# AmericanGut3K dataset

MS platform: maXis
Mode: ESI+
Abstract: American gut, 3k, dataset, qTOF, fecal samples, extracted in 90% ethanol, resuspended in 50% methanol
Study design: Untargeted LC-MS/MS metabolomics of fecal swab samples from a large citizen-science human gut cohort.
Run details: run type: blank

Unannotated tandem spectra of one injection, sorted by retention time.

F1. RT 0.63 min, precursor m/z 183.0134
MZ 89.935 INT 9
MZ 97.968 INT 15
MZ 113.963 INT 31
MZ 115.976 INT 16
MZ 141.957 INT 23
MZ 141.975 INT 13
MZ 152.058 INT 10
MZ 158.970 INT 9
MZ 159.969 INT 100
MZ 163.943 INT 9

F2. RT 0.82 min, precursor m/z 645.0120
MZ 371.970 INT 43
MZ 380.106 INT 70
MZ 393.977 INT 47
MZ 456.672 INT 37
MZ 474.863 INT 37
MZ 490.019 INT 35
MZ 539.996 INT 100
MZ 551.690 INT 47
MZ 575.265 INT 40
MZ 594.753 INT 38

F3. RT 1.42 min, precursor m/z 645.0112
MZ 307.076 INT 68
MZ 328.890 INT 76
MZ 482.897 INT 63
MZ 521.921 INT 71
MZ 547.541 INT 95
MZ 558.079 INT 63
MZ 565.778 INT 73
MZ 573.254 INT 100
MZ 601.896 INT 66
MZ 643.033 INT 73

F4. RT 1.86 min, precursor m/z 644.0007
MZ 234.893 INT 68
MZ 248.984 INT 60
MZ 350.987 INT 65
MZ 428.397 INT 100
MZ 482.138 INT 93
MZ 542.793 INT 68
MZ 544.562 INT 85
MZ 547.945 INT 65
MZ 558.942 INT 55
MZ 641.025 INT 88

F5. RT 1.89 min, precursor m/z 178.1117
MZ 91.054 INT 44
MZ 119.047 INT 100
MZ 121.064 INT 50
MZ 131.003 INT 60
MZ 131.042 INT 42
MZ 147.077 INT 54
MZ 150.012 INT 90
MZ 171.963 INT 46

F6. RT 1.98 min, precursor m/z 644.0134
MZ 274.847 INT 8
MZ 274.952 INT 10
MZ 312.909 INT 10
MZ 491.823 INT 10
MZ 494.275 INT 9
MZ 533.306 INT 10
MZ 546.901 INT 13
MZ 568.060 INT 13
MZ 578.803 INT 11
MZ 644.014 INT 100

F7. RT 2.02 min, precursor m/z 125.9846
MZ 82.064 INT 6
MZ 84.924 INT 5
MZ 84.958 INT 100
MZ 102.966 INT 17
MZ 103.946 INT 8

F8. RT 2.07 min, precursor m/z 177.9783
MZ 91.048 INT 100
MZ 119.043 INT 58
MZ 119.945 INT 67
MZ 131.002 INT 69
MZ 137.961 INT 81
MZ 142.994 INT 94
MZ 153.955 INT 47
MZ 155.977 INT 67
MZ 174.982 INT 47

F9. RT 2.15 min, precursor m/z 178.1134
MZ 91.053 INT 68
MZ 119.048 INT 68
MZ 128.948 INT 53
MZ 135.939 INT 72
MZ 136.929 INT 48
MZ 142.963 INT 100

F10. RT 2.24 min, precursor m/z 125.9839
MZ 81.041 INT 11
MZ 84.959 INT 100
MZ 102.946 INT 6

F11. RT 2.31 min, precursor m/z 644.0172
MZ 342.955 INT 11
MZ 414.835 INT 13
MZ 456.459 INT 11
MZ 504.007 INT 11
MZ 510.789 INT 11
MZ 519.942 INT 10
MZ 569.948 INT 10
MZ 622.030 INT 10
MZ 640.961 INT 9
MZ 644.016 INT 100

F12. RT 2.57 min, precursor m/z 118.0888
MZ 102.047 INT 3
MZ 115.054 INT 4
MZ 118.085 INT 100
